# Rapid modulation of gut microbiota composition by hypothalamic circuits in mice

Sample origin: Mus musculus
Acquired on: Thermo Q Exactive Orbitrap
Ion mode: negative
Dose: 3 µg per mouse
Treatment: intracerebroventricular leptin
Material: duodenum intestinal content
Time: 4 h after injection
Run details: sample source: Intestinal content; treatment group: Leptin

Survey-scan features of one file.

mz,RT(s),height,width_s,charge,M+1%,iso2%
125.026,679,4.2e4,16,-,-,-
280.236,679,3.0e4,54,-,-,-
186.078,679,2.7e4,22,-,-,-
156.992,682,6.0e5,13,-,-,-
361.173,682,4.2e5,19,-,-,-
178.974,682,3.9e5,10,-,-,-
182.998,682,2.3e5,16,-,-,-
304.236,682,4.7e4,102,-,-,-
173.083,682,3.7e4,29,-,-,-
221.061,685,8.2e5,13,-,-,-
201.008,685,5.1e5,13,-,-,-
187.110,685,4.8e5,16,-,-,-
146.967,685,4.2e5,22,-,-,-
90.981,685,4.1e5,35,-,-,-
288.120,685,4.0e5,13,-,-,-
68.996,685,3.7e5,38,-,-,-
132.869,685,3.0e5,13,-,-,-
134.866,685,1.6e5,22,-,-,-
66.010,685,1.2e5,41,-,-,-
102.021,685,8.3e4,183,-,-,-
163.041,685,6.6e4,22,-,-,-
178.978,685,3.8e4,13,-,-,-
254.982,689,2.5e5,16,-,-,-
171.079,689,1.5e5,16,-,-,-
308.099,689,8.9e4,13,-,-,-
88.005,689,5.1e4,13,-,-,-
289.068,689,4.6e4,19,-,-,-
193.036,692,6.2e5,13,-,-,-
195.052,692,3.6e5,16,-,-,-
295.228,692,5.3e4,48,-,-,-
168.029,695,3.7e5,13,-,-,-
113.990,695,3.6e5,16,-,-,-
172.099,695,9.2e4,35,-,-,-
236.015,698,5.9e5,13,-,-,-
304.003,698,3.9e5,16,-,-,-
68.996,698,2.2e5,10,-,-,-
724.874,702,8.5e5,13,-,-,-
482.030,702,4.9e5,13,-,-,-
792.862,702,4.7e5,13,-,-,-
135.032,702,4.3e5,58,-,-,-
102.958,702,3.7e5,19,-,-,-
690.881,702,3.6e5,10,-,-,-
127.003,702,2.8e5,16,-,-,-
330.964,702,1.6e5,13,-,-,-
466.938,702,1.4e5,13,-,-,-
534.925,702,1.4e5,10,-,-,-
84.991,702,1.3e5,16,-,-,-
62.241,702,1.1e5,13,-,-,-
238.932,702,1.1e5,16,-,-,-
170.945,702,8.9e4,13,-,-,-
306.919,702,8.4e4,16,-,-,-
91.028,705,3.4e5,45,-,-,-
113.020,705,2.8e5,13,-,-,-
112.993,705,2.7e5,13,-,-,-
333.938,705,6.6e4,19,-,-,-
197.964,705,5.9e4,19,-,-,-
374.907,705,5.7e4,16,-,-,-
144.925,705,4.5e4,74,-,-,-
391.016,708,4.4e5,13,-,-,-
112.981,708,3.6e5,19,-,-,-
90.981,708,3.4e5,19,-,-,-
112.973,708,8.0e4,13,-,-,-
177.035,708,7.9e4,22,-,-,-
201.002,708,5.7e4,32,-,-,-
417.012,711,6.3e5,10,-,-,-
199.970,711,4.4e5,10,-,-,-
127.053,711,2.3e5,10,-,-,-
228.999,714,1.6e5,32,-,-,-
91.015,718,1.4e5,32,-,-,-
229.006,718,8.3e4,19,-,-,-
108.044,721,8.3e5,13,-,-,-
189.089,721,8.1e5,13,-,-,-
74.025,721,4.5e5,26,-,-,-
193.036,721,3.8e5,26,-,-,-
114.021,721,3.0e5,13,-,-,-
90.982,724,3.2e5,22,-,-,-
71.014,724,3.0e5,19,-,-,-
201.089,724,2.4e5,10,-,-,-
156.068,724,5.7e4,26,-,-,-
308.099,724,4.9e4,87,-,-,-
197.057,724,3.3e4,48,-,-,-
311.223,724,3.3e4,19,-,-,-
200.019,727,5.5e5,16,-,-,-
131.036,727,4.0e5,19,-,-,-
217.008,727,2.7e5,16,-,-,-
287.049,727,2.7e5,10,-,-,-
299.006,727,1.9e5,13,-,-,-
182.997,727,1.2e5,87,-,-,-
309.032,727,7.7e4,10,-,-,-
72.993,727,3.9e4,19,-,-,-
85.030,727,3.1e4,29,-,-,-
215.024,730,4.0e5,13,-,-,-
222.000,730,2.8e5,16,-,-,-
566.277,730,1.8e5,13,-,-,-
289.987,730,1.4e5,13,-,-,-
185.023,730,1.2e5,13,-,-,-
212.042,730,1.1e5,23,-,-,-
124.009,730,8.7e4,77,-,-,-
357.975,730,7.2e4,13,-,-,-
172.099,730,5.5e4,90,-,-,-
174.042,730,3.3e4,22,-,-,-
248.960,734,2.4e5,26,-,-,-
347.157,734,1.6e5,13,-,-,-
142.983,734,1.0e5,35,-,-,-
82.955,734,8.6e4,39,-,-,-
84.010,734,6.1e4,81,-,-,-
226.997,734,6.0e4,39,-,-,-
183.005,734,4.3e4,145,-,-,-
235.926,734,2.9e4,19,-,-,-
91.027,737,3.3e5,16,-,-,-
172.959,737,1.8e5,32,-,-,-
229.012,737,1.7e5,22,-,-,-
418.195,737,7.3e4,13,-,-,-
174.003,737,5.9e4,29,-,-,-
185.013,737,4.2e4,16,-,-,-
220.962,737,2.1e4,19,-,-,-
202.084,740,3.8e5,10,-,-,-
247.093,740,3.3e5,13,-,-,-
251.107,740,1.0e5,13,-,-,-
126.021,740,8.6e4,100,-,-,-
160.045,740,5.9e4,39,-,-,-
258.916,740,3.0e4,39,-,-,-
376.279,740,2.2e4,23,-,-,-
242.052,743,4.4e5,13,-,-,-
116.073,743,3.2e5,16,-,-,-
435.119,743,2.4e5,16,-,-,-
215.033,743,2.1e5,13,-,-,-
347.040,743,1.3e5,13,-,-,-
177.042,743,6.5e4,42,-,-,-
162.078,743,4.3e4,64,-,-,-
162.984,743,4.3e4,81,-,-,-
118.905,743,4.0e4,35,-,-,-
207.052,747,8.1e5,39,1,9,-
161.047,747,5.0e5,48,1,6,-
163.026,747,4.7e5,222,1,6,-
140.987,747,4.3e5,90,-,-,-
235.954,747,4.0e5,35,-,-,-
218.964,747,2.4e5,39,-,-,-
230.034,747,1.7e5,13,-,-,-
114.057,747,1.5e5,16,-,-,-
208.935,747,1.4e5,29,-,-,-
188.983,747,1.3e5,22,-,-,-
239.078,747,7.5e4,58,-,-,-
144.047,747,6.5e4,106,-,-,-
197.964,747,5.9e4,26,-,-,-
210.932,747,5.8e4,29,-,-,-
119.948,747,5.4e4,29,-,-,-
99.010,747,5.2e4,64,-,-,-
134.001,747,5.1e4,142,-,-,-
208.083,747,3.6e4,48,-,-,-
236.954,747,3.2e4,19,-,-,-
219.963,747,3.2e4,19,-,-,-
313.931,747,2.7e4,26,-,-,-
86.000,750,3.2e5,55,-,-,-
238.069,750,2.2e5,10,-,-,-
165.042,750,1.3e5,90,-,-,-
243.060,750,9.6e4,13,-,-,-
229.005,750,8.4e4,29,-,-,-
224.042,750,6.8e4,32,-,-,-
126.906,750,5.3e4,90,-,-,-
82.947,750,4.9e4,42,-,-,-
73.030,750,4.5e4,132,-,-,-
90.934,750,3.4e4,26,-,-,-
115.016,750,3.0e4,32,-,-,-
171.067,750,2.6e4,26,-,-,-
300.049,753,3.1e5,19,1,13,-
331.126,753,2.0e5,10,-,-,-
217.992,753,9.1e4,26,-,-,-
63.993,753,6.7e4,19,-,-,-
185.058,753,4.3e4,154,-,-,-
162.057,753,2.8e4,32,-,-,-
242.076,756,7.0e5,13,-,-,-
135.033,756,4.4e5,61,1,7,16
68.996,756,3.7e5,42,-,-,-
182.986,756,2.8e5,19,-,-,-
233.078,756,2.1e5,13,-,-,-
182.982,756,1.5e5,35,-,-,-
182.981,756,9.6e4,23,-,-,-
210.071,756,3.5e4,29,-,-,-
192.067,756,3.0e4,29,-,-,-
143.072,756,3.0e4,35,-,-,-
203.068,759,2.7e5,32,-,-,-
389.145,759,2.1e5,10,-,-,-
303.131,759,1.1e5,19,-,-,-
131.073,759,8.0e4,39,-,-,-
135.972,759,6.9e4,90,-,-,-
118.006,759,4.7e4,158,-,-,-
125.001,759,3.8e4,55,-,-,-
255.233,759,3.7e4,23,-,-,-
170.058,759,3.4e4,39,-,-,-
187.073,759,3.2e4,32,-,-,-
141.021,759,3.0e4,64,-,-,-
213.089,759,2.7e4,42,-,-,-
282.036,763,8.1e5,10,-,-,-
301.017,763,7.6e5,10,-,-,-
148.045,763,3.7e5,16,-,-,-
124.042,763,8.1e4,48,-,-,-
140.013,763,7.9e4,16,-,-,-
400.279,763,7.4e4,119,-,-,-
94.973,763,5.1e4,64,-,-,-
